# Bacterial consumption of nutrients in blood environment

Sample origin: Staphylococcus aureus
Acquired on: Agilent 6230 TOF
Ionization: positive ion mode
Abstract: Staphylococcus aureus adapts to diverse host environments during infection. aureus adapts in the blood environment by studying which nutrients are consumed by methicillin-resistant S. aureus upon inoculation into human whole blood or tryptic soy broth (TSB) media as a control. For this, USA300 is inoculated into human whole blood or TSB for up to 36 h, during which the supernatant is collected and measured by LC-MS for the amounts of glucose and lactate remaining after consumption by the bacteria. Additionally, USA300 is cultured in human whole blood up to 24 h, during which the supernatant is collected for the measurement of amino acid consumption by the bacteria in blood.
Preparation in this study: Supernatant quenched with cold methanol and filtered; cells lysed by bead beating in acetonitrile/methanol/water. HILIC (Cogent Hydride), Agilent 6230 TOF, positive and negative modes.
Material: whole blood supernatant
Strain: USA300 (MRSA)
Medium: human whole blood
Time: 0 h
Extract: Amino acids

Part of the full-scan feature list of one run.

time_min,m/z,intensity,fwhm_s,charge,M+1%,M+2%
1.48,187.171,9.7e4,9,-,-,-
1.48,158.155,8.4e4,24,-,-,-
1.48,181.078,5.7e4,4,-,-,-
1.50,111.117,6.8e5,8,1,9,-
1.50,129.122,3.9e5,4,-,-,-
1.50,170.155,1.9e5,8,-,-,-
1.50,69.070,9.2e4,13,-,-,-
1.51,245.131,8.7e4,15,-,-,-
1.51,116.105,7.1e4,28,-,-,-
1.53,211.147,2.0e5,15,1,16,-
1.53,440.217,6.2e4,6,1,40,-
1.53,478.316,5.0e4,5,-,-,-
1.55,367.242,8.3e5,13,1,26,4
1.55,428.376,1.0e5,5,-,-,-
1.55,178.126,9.3e4,11,-,-,-
1.55,273.171,8.7e4,7,-,-,-
1.55,368.429,7.1e4,6,1,33,-
1.55,411.051,6.9e4,6,1,31,23
1.55,448.345,6.6e4,7,1,37,-
1.55,354.230,6.3e4,13,-,-,-
1.56,130.159,1.4e7,13,1,10,-
1.56,171.187,7.6e5,12,1,12,-
1.56,295.291,5.9e5,8,1,19,37
1.56,426.362,3.9e5,6,1,27,-
1.56,188.203,2.6e5,12,1,15,-
1.56,424.347,2.4e5,6,1,28,-
1.56,400.347,2.1e5,6,-,-,-
1.56,186.223,1.5e5,13,1,14,-
1.56,328.289,1.1e5,9,1,23,-
1.56,131.105,8.1e4,27,-,-,-
1.56,272.262,5.8e4,12,-,-,-
1.56,286.277,5.3e4,11,-,-,-
1.56,549.082,5.1e4,11,1,21,19
1.56,57.070,5.0e4,14,-,-,-
1.56,202.218,5.0e4,11,-,-,-
1.58,133.087,2.4e5,39,-,-,-
1.58,147.103,1.8e5,27,-,-,-
1.58,75.079,1.4e5,21,-,-,-
1.58,135.104,6.3e4,21,-,-,-
1.58,287.165,6.0e4,5,-,-,-
1.60,59.050,1.4e7,27,-,-,-
1.60,117.091,7.9e6,27,-,-,-
1.60,100.076,2.3e6,27,-,-,-
1.60,119.107,1.7e6,25,1,11,-
1.60,102.092,9.1e5,26,1,7,-
1.60,105.089,8.5e5,33,-,-,-
1.60,75.044,3.5e5,27,-,-,-
1.60,143.118,2.5e5,27,1,10,-
1.60,129.102,2.5e5,11,-,-,-
1.60,160.134,2.4e5,27,-,-,-
1.60,146.117,1.7e5,33,-,-,-
1.60,73.065,9.8e4,26,-,-,-
1.60,107.106,9.6e4,26,-,-,-
1.60,148.129,9.5e4,26,-,-,-
1.60,57.021,6.6e4,40,-,-,-
1.60,162.148,6.2e4,33,-,-,-
1.60,201.094,6.1e4,4,-,-,-
1.60,538.343,5.7e4,20,1,35,29
1.60,55.029,5.0e4,27,-,-,-
1.61,88.076,7.5e5,27,-,-,-
1.61,89.062,2.2e5,27,-,-,-
1.61,133.119,1.1e5,37,-,-,-
1.61,116.070,6.7e4,35,-,-,-
1.61,588.457,5.5e4,34,1,47,-
1.63,197.131,3.3e5,6,1,14,-
1.63,121.119,1.5e5,32,-,-,-
1.63,114.091,1.2e5,9,-,-,-
1.63,74.060,1.1e5,11,-,-,-
1.63,239.228,9.2e4,9,1,18,34
1.63,255.173,7.5e4,6,1,23,-
1.63,132.100,6.6e4,27,-,-,-
1.65,101.072,1.1e6,18,-,-,-
1.65,383.150,2.0e5,19,-,-,-
1.65,83.060,1.0e5,23,-,-,-
1.65,106.089,9.3e4,34,-,-,-
1.65,238.158,6.2e4,7,-,-,-
1.65,157.027,5.9e4,11,-,-,-
1.65,104.072,5.9e4,7,-,-,-
1.65,399.126,5.6e4,20,1,24,-
1.66,118.088,2.9e6,21,-,-,-
1.66,74.096,1.2e6,11,-,-,-
1.66,115.121,7.9e4,11,-,-,-
1.66,228.135,5.6e4,10,-,-,-
1.68,60.045,6.6e6,19,-,-,-
1.71,169.037,2.1e5,7,1,8,-
1.71,227.091,8.3e4,5,-,-,-
1.73,109.075,9.4e4,5,-,-,-
1.73,378.195,7.8e4,6,1,27,-
1.73,409.187,7.1e4,7,-,-,-
1.75,455.216,2.4e5,6,1,26,7
1.75,201.089,1.1e5,5,-,-,-
1.81,353.214,9.8e4,5,1,27,-
1.81,177.112,8.4e4,5,-,-,-
1.81,484.249,6.4e4,5,1,31,-
1.81,776.345,6.4e4,15,1,45,-
1.83,61.030,1.5e7,5,1,2,-
1.83,119.070,9.8e6,5,1,6,-
1.83,102.055,2.9e6,5,-,-,-
1.83,76.065,6.8e5,5,1,4,-
1.83,367.230,2.1e5,5,-,-,-
1.83,107.070,1.5e5,5,-,-,-
1.83,162.067,1.3e5,5,-,-,-
1.83,149.081,1.2e5,5,-,-,-
1.83,228.124,9.5e4,5,-,-,-
1.83,276.126,8.7e4,5,-,-,-
1.83,242.140,7.3e4,8,-,-,-
1.83,179.083,5.9e4,5,-,-,-
1.85,122.045,1.9e5,5,-,-,-
1.91,60.043,3.0e6,6,-,-,-
1.91,59.054,2.1e6,10,-,-,-
1.91,832.351,6.4e4,6,1,55,48
1.93,931.402,3.4e5,7,1,48,14
1.93,602.264,8.8e4,8,1,40,-
1.93,493.171,6.7e4,11,-,-,-
1.95,477.197,2.1e5,4,1,26,7
1.95,909.419,7.2e4,8,1,48,17
1.95,693.271,7.0e4,8,1,39,20
1.95,657.273,5.5e4,25,1,39,-
2.01,496.273,3.4e5,5,1,28,6
2.01,518.253,1.3e5,5,-,-,-
2.01,149.085,9.3e4,6,-,-,-
2.01,328.135,9.1e4,7,-,-,-
2.01,177.117,7.2e4,6,-,-,-
2.01,599.399,6.8e4,9,1,35,-
2.03,409.177,1.0e5,5,-,-,-
2.05,61.034,1.3e7,10,1,2,-
2.05,119.074,8.4e6,6,1,6,-
2.05,102.059,2.4e6,6,1,5,-
2.05,76.069,7.9e5,7,1,4,-
2.05,367.235,2.2e5,12,-,-,-
2.05,397.206,1.2e5,9,-,-,-
2.05,353.116,1.2e5,6,-,-,-
2.05,353.218,1.0e5,8,1,26,-
2.05,419.187,5.3e4,7,1,29,-
2.05,134.110,4.9e4,9,-,-,-
2.08,533.246,8.7e4,7,-,-,-
2.10,131.158,2.1e5,5,-,-,-
2.10,171.182,1.1e5,5,-,-,-
2.11,200.052,6.6e4,6,-,-,-
2.13,266.196,1.8e5,5,1,18,-
2.13,105.038,1.7e5,5,-,-,-
2.13,159.025,1.5e5,5,1,7,-
2.13,295.065,1.2e5,5,1,16,-
2.13,210.132,9.2e4,5,-,-,-
2.13,174.998,8.0e4,5,1,8,-
2.13,196.090,7.5e4,7,-,-,-
2.13,115.118,5.6e4,5,-,-,-
2.15,137.042,3.8e6,5,-,-,-
2.15,273.083,3.4e6,5,1,15,1
2.15,178.069,4.8e5,5,1,10,-
2.15,122.053,1.5e5,5,-,-,-
2.15,122.089,1.2e5,5,-,-,-
2.15,183.084,8.7e4,6,-,-,-
2.20,199.145,1.7e5,5,1,13,-
2.20,474.381,5.2e4,16,1,34,-
2.21,394.151,2.9e5,9,1,22,-
2.21,843.421,1.5e5,18,1,45,14
2.23,258.112,1.3e5,6,1,14,-
2.23,328.143,9.3e4,6,1,23,-
2.25,157.027,2.9e5,9,1,4,-
2.25,212.106,2.3e5,5,-,-,-
2.25,496.282,2.1e5,6,1,29,6
2.25,98.984,2.1e5,9,-,-,-
2.25,409.187,1.2e5,124,-,-,-
2.25,393.225,9.3e4,7,-,-,-
2.25,348.146,7.8e4,6,1,31,-
2.25,518.262,6.8e4,7,1,32,-
2.25,537.535,6.1e4,22,-,-,-
2.26,397.213,1.0e5,9,-,-,-
2.31,273.088,2.6e6,9,-,-,-
2.33,137.046,3.9e6,14,1,7,-
2.33,178.074,5.3e5,14,-,-,-
2.33,195.090,4.7e5,14,1,16,-
2.33,159.031,1.3e5,13,1,7,-
2.33,295.070,1.0e5,6,-,-,-
2.33,197.106,9.0e4,14,-,-,-
2.33,183.089,8.9e4,15,-,-,-
2.33,175.003,7.5e4,8,1,8,8
2.33,200.059,6.1e4,7,-,-,-
2.35,266.201,1.5e5,10,1,18,-
2.35,210.137,1.2e5,10,1,13,-
2.35,179.088,7.6e4,13,-,-,-
2.38,262.064,1.2e5,6,1,13,-
2.43,153.067,9.1e4,8,1,11,-
2.45,79.021,7.9e4,9,-,-,-
2.46,251.040,3.3e5,9,1,7,10
2.46,376.055,9.5e4,9,1,11,15
2.46,501.069,8.5e4,8,1,14,23
2.46,626.083,5.5e4,8,1,20,29
2.50,212.106,1.5e5,9,1,14,-
2.51,258.112,5.7e4,11,-,-,-
2.56,102.088,3.5e5,98,-,-,-
2.56,88.076,2.3e5,107,-,-,-
2.58,365.112,7.5e4,10,-,-,-
2.61,59.056,4.6e6,179,-,-,-
2.61,117.092,2.6e6,109,-,-,-
2.61,338.345,2.0e5,102,1,26,-
2.61,84.081,1.9e5,106,-,-,-
2.61,143.118,8.6e4,106,1,14,-
2.61,89.063,6.6e4,100,-,-,-
2.61,121.115,6.4e4,21,-,-,-
2.63,133.092,7.3e4,106,-,-,-
2.63,147.104,5.7e4,115,-,-,-
2.65,158.155,9.2e4,91,-,-,-
2.65,482.310,5.5e4,12,1,28,-
2.66,120.102,2.4e5,98,-,-,-
2.66,75.044,1.0e5,108,-,-,-
2.66,129.102,8.4e4,113,-,-,-
2.66,148.098,8.3e4,98,-,-,-
2.68,153.067,1.2e5,8,1,10,-
2.70,79.021,9.8e4,9,-,-,-
2.75,378.197,9.3e4,177,-,-,-
2.76,126.022,4.5e5,13,1,4,5
2.76,251.040,4.0e5,11,1,7,9
2.76,167.050,1.9e5,14,1,7,6
2.76,184.066,1.2e5,14,1,13,18
2.76,376.055,1.1e5,11,1,10,14
2.76,501.069,1.0e5,9,1,14,22
2.76,626.083,6.7e4,8,1,18,23
2.76,773.079,6.2e4,12,1,22,32
2.91,365.111,1.6e5,9,-,-,-
2.95,144.049,8.7e4,13,-,-,-
2.96,60.045,1.2e7,98,-,-,-
2.96,118.086,5.3e6,98,-,-,-
3.01,101.071,1.8e6,102,-,-,-
3.01,282.282,1.0e5,101,-,-,-
3.01,482.319,9.0e4,7,1,28,-
3.01,502.296,8.6e4,11,1,28,-
3.03,123.056,3.4e5,14,-,-,-
3.03,164.085,6.0e4,15,-,-,-
3.05,258.221,1.3e5,10,-,-,-
3.05,185.131,1.1e5,10,1,12,-
3.05,314.288,6.4e4,8,1,21,-
3.06,480.312,1.1e5,11,1,27,-
3.06,547.252,9.2e4,14,1,27,7
3.06,525.271,8.0e4,14,-,-,-
3.11,106.086,1.3e5,109,-,-,-
3.11,134.082,5.4e4,98,-,-,-
3.16,478.296,1.8e5,11,1,27,-
3.20,454.297,7.3e4,11,1,27,-
3.36,185.131,1.0e5,10,1,14,-
3.36,207.113,5.8e4,10,-,-,-
3.36,314.288,5.5e4,9,1,23,-
3.38,258.221,1.4e5,10,-,-,-
3.50,245.099,7.5e4,11,-,-,-
3.51,267.081,8.9e4,11,1,13,-
3.51,318.190,5.4e4,12,1,22,-
3.56,443.339,5.2e4,163,-,-,-
3.65,484.259,5.7e4,240,-,-,-
3.71,383.150,2.9e5,181,-,-,-
3.76,124.086,8.1e4,118,-,-,-
3.76,384.157,6.7e4,175,1,19,-
3.80,179.096,6.3e4,174,-,-,-
3.80,399.310,5.6e4,135,-,-,-
3.80,278.215,4.9e4,148,-,-,-
3.81,162.079,1.7e5,199,-,-,-
3.83,173.080,8.0e4,96,-,-,-
3.86,194.120,5.8e4,147,-,-,-
3.90,267.081,1.2e5,12,1,13,-
3.90,245.099,7.7e4,12,-,-,-
3.95,188.203,6.2e4,150,-,-,-
3.96,847.551,6.6e4,12,1,52,15
3.98,130.159,3.4e6,153,1,10,-
3.98,146.070,2.7e5,96,-,-,-
4.01,527.162,7.7e4,13,1,23,-
4.05,353.226,9.6e4,198,-,-,-
4.13,171.187,1.8e5,151,-,-,-
4.16,367.242,2.3e5,165,1,27,-
4.20,180.101,1.8e5,97,1,12,-
4.20,123.062,1.4e5,95,-,-,-
4.23,163.086,4.0e5,96,-,-,-
4.23,806.568,2.3e5,39,1,47,-
4.25,115.123,3.6e5,116,-,-,-
4.30,808.584,1.5e5,35,1,45,-
4.30,475.329,1.1e5,12,1,40,10
4.38,782.571,8.4e5,31,1,49,-
4.38,820.529,5.3e4,32,1,53,-
4.40,804.552,2.1e5,31,1,50,-
4.40,635.343,5.3e4,31,1,43,-
4.45,784.584,3.4e5,34,1,41,-
4.45,756.555,8.9e4,28,1,45,-
4.48,657.324,4.1e5,28,1,33,8
4.53,76.076,1.6e6,139,-,-,-
4.56,758.572,1.1e6,35,1,46,-
4.58,57.020,5.5e4,184,-,-,-
4.60,475.329,1.2e5,11,-,-,-
4.60,453.347,5.3e4,11,1,32,-
4.63,75.100,3.0e5,113,-,-,-
4.66,780.553,5.1e5,46,1,47,-
4.66,796.529,1.1e5,44,1,45,-
4.70,106.045,1.3e5,95,-,-,-
4.71,74.097,5.8e6,112,-,-,-
4.73,516.247,6.2e4,33,1,45,10
4.76,268.108,8.7e4,12,-,-,-
4.78,139.074,4.8e5,94,-,-,-
4.78,77.078,6.8e4,143,-,-,-
4.81,105.042,2.4e6,94,-,-,-
4.81,122.058,2.2e6,95,-,-,-
4.81,64.016,1.4e6,96,-,-,-
4.81,81.031,8.2e5,94,-,-,-
4.91,102.125,8.5e4,86,-,-,-
4.91,174.041,5.3e4,12,-,-,-
4.98,97.005,1.2e5,128,-,-,-
4.98,426.361,5.1e4,12,1,29,-
5.00,537.398,1.0e5,30,1,36,13
5.03,79.990,2.0e5,126,-,-,-
5.03,121.016,5.0e4,84,-,-,-
5.06,138.037,5.6e4,128,-,-,-
5.16,246.127,2.1e5,12,-,-,-
5.16,188.073,1.1e5,11,-,-,-
5.16,243.056,1.1e5,12,1,13,-
5.16,328.144,6.2e4,14,1,23,-
5.18,166.088,5.6e6,12,1,10,1
5.18,207.116,1.3e6,12,1,16,-
5.18,205.100,1.3e6,12,1,15,-
5.18,224.131,6.3e5,12,1,14,-
5.18,120.081,3.3e5,12,-,-,-
5.18,175.073,1.5e5,11,-,-,-
5.18,263.143,1.2e5,14,1,24,-
5.20,134.045,5.9e5,11,1,5,-
5.20,760.585,4.2e5,20,1,40,10
5.20,786.602,2.9e5,20,1,48,14
5.20,409.188,2.2e5,15,1,25,15
5.20,353.125,1.2e5,25,1,22,20
5.20,810.601,1.1e5,22,1,50,-
5.20,192.087,9.4e4,10,-,-,-
5.20,274.277,7.8e4,49,1,17,-
5.20,680.491,5.9e4,12,1,46,15
5.23,729.592,1.1e5,16,1,48,16
5.25,182.083,1.0e6,11,1,11,1
5.25,701.562,9.5e5,13,1,43,-
5.25,223.110,2.7e5,11,-,-,-
5.25,240.126,1.1e5,12,1,18,-
5.28,247.148,2.2e6,10,1,17,2
5.28,723.542,1.1e5,13,1,47,-
5.30,725.558,1.1e5,11,1,43,-
5.31,150.060,2.3e6,8,1,7,5
5.31,191.087,2.8e5,9,-,-,-
5.31,104.053,8.6e4,7,-,-,-
5.31,133.032,6.9e4,8,-,-,-
5.33,294.160,3.3e5,15,1,23,5
5.33,245.189,1.2e5,23,-,-,-
5.33,514.287,5.2e4,12,1,30,-
5.35,132.102,1.4e7,14,1,8,-
5.35,173.130,5.0e6,12,1,10,1
5.35,190.146,2.2e6,12,1,12,-
5.35,86.096,1.5e6,13,1,6,-
5.35,703.577,1.0e6,12,1,41,11
5.35,675.546,4.6e5,9,1,40,11
5.35,189.090,2.4e5,7,-,-,-
5.35,689.214,1.6e5,8,1,28,9
5.35,689.561,1.5e5,11,1,41,11
5.35,130.050,9.6e4,8,-,-,-
5.35,192.159,9.0e4,13,1,11,-
5.35,646.509,8.7e4,13,1,63,23
5.35,673.530,7.5e4,11,1,46,-
5.35,317.102,6.7e4,5,-,-,-
5.35,186.019,6.0e4,7,-,-,-
5.36,148.062,2.7e6,8,1,6,-
5.36,134.117,1.2e5,190,-,-,-
5.36,206.108,9.4e4,6,-,-,-
5.36,84.044,8.1e4,8,-,-,-
5.36,102.055,7.8e4,10,-,-,-
5.36,178.144,6.5e4,11,-,-,-
5.36,814.284,5.3e4,6,1,36,20
5.38,524.374,5.2e5,8,1,28,7
5.38,230.117,4.5e5,7,-,-,-
5.38,544.343,1.9e5,8,1,32,-
5.38,280.145,6.7e4,16,-,-,-
5.39,231.173,7.6e5,15,-,-,-
5.39,491.288,1.5e5,7,-,-,-
5.39,522.359,1.1e5,8,1,32,-
5.39,546.357,9.3e4,6,1,33,-
5.39,492.279,6.4e4,14,-,-,-
5.39,272.200,6.2e4,16,-,-,-
5.41,376.226,2.6e5,8,1,24,-
5.41,261.148,1.9e5,9,-,-,-
5.41,203.141,1.6e5,7,1,14,-
5.41,279.137,1.1e5,5,-,-,-
5.41,138.091,8.7e4,9,-,-,-
5.41,171.186,7.6e4,7,1,16,-
5.41,217.156,7.2e4,9,-,-,-
5.41,411.261,5.1e4,10,-,-,-
5.43,118.085,5.0e6,6,1,6,-
5.43,130.159,1.6e6,6,1,10,-
5.43,159.114,1.4e6,7,1,9,-
5.43,229.157,7.5e5,6,-,-,-
5.43,72.080,6.8e5,6,1,5,-
5.43,176.129,6.2e5,7,-,-,-
5.43,120.065,4.3e5,6,-,-,-
5.43,215.141,2.6e5,7,1,16,-
5.43,286.203,1.6e5,6,1,22,89
5.43,427.293,1.6e5,7,1,26,-
5.43,513.271,1.1e5,9,-,-,-
5.43,161.095,9.3e4,6,-,-,-
5.43,558.334,9.0e4,6,1,37,-
5.43,360.202,8.7e4,7,1,24,-
5.43,604.307,8.6e4,6,1,33,-
5.43,889.483,8.1e4,6,1,54,20
5.43,233.154,7.9e4,6,1,15,-
